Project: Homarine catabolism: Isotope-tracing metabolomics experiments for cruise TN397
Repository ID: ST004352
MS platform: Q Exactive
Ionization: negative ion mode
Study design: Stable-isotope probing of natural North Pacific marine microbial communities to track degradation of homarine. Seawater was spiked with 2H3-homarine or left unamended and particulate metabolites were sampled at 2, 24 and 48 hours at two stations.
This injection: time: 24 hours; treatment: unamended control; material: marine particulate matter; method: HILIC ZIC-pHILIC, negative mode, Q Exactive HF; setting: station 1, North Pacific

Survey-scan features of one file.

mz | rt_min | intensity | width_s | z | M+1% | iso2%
164.899 | 2.20 | 1.0e5 | 7 | - | - | -
227.105 | 2.20 | 7.6e4 | 16 | - | - | -
248.766 | 2.20 | 7.4e4 | 16 | - | - | -
246.057 | 2.20 | 4.7e4 | 7 | - | - | -
137.024 | 2.20 | 4.7e4 | 5 | - | - | -
106.060 | 2.20 | 4.0e4 | 12 | - | - | -
93.000 | 2.22 | 2.2e5 | 5 | - | - | -
74.990 | 2.22 | 1.9e5 | 5 | - | - | -
158.072 | 2.22 | 1.3e5 | 17 | - | - | -
93.018 | 2.22 | 1.1e5 | 5 | - | - | -
116.034 | 2.22 | 8.2e4 | 14 | - | - | -
94.029 | 2.23 | 2.1e5 | 50 | - | - | -
85.003 | 2.23 | 5.3e4 | 13 | - | - | -
97.065 | 2.25 | 1.1e5 | 4 | - | - | -
108.045 | 2.25 | 8.4e4 | 59 | - | - | -
189.040 | 2.25 | 6.2e4 | 5 | - | - | -
203.056 | 2.26 | 4.5e5 | 4 | - | - | -
199.061 | 2.26 | 2.8e5 | 12 | - | - | -
201.077 | 2.26 | 2.7e5 | 8 | - | - | -
150.001 | 2.26 | 2.4e5 | 4 | - | - | -
243.088 | 2.26 | 1.2e5 | 14 | - | - | -
113.023 | 2.26 | 1.1e5 | 5 | - | - | -
273.098 | 2.26 | 8.5e4 | 4 | - | - | -
171.138 | 2.26 | 6.1e4 | 62 | - | - | -
115.014 | 2.26 | 5.8e4 | 10 | - | - | -
172.070 | 2.26 | 5.7e4 | 8 | - | - | -
197.045 | 2.26 | 5.4e4 | 7 | - | - | -
141.055 | 2.26 | 4.8e4 | 5 | - | - | -
252.100 | 2.26 | 4.3e4 | 8 | - | - | -
259.083 | 2.28 | 4.3e5 | 5 | - | - | -
365.146 | 2.28 | 3.4e5 | 6 | - | - | -
265.130 | 2.28 | 3.0e5 | 4 | - | - | -
245.067 | 2.28 | 2.9e5 | 4 | - | - | -
286.072 | 2.28 | 2.2e5 | 5 | - | - | -
117.055 | 2.28 | 1.9e5 | 5 | - | - | -
185.045 | 2.28 | 1.8e5 | 5 | - | - | -
231.088 | 2.28 | 1.3e5 | 10 | - | - | -
125.023 | 2.28 | 1.2e5 | 5 | - | - | -
101.023 | 2.28 | 1.1e5 | 19 | - | - | -
99.044 | 2.28 | 1.1e5 | 5 | - | - | -
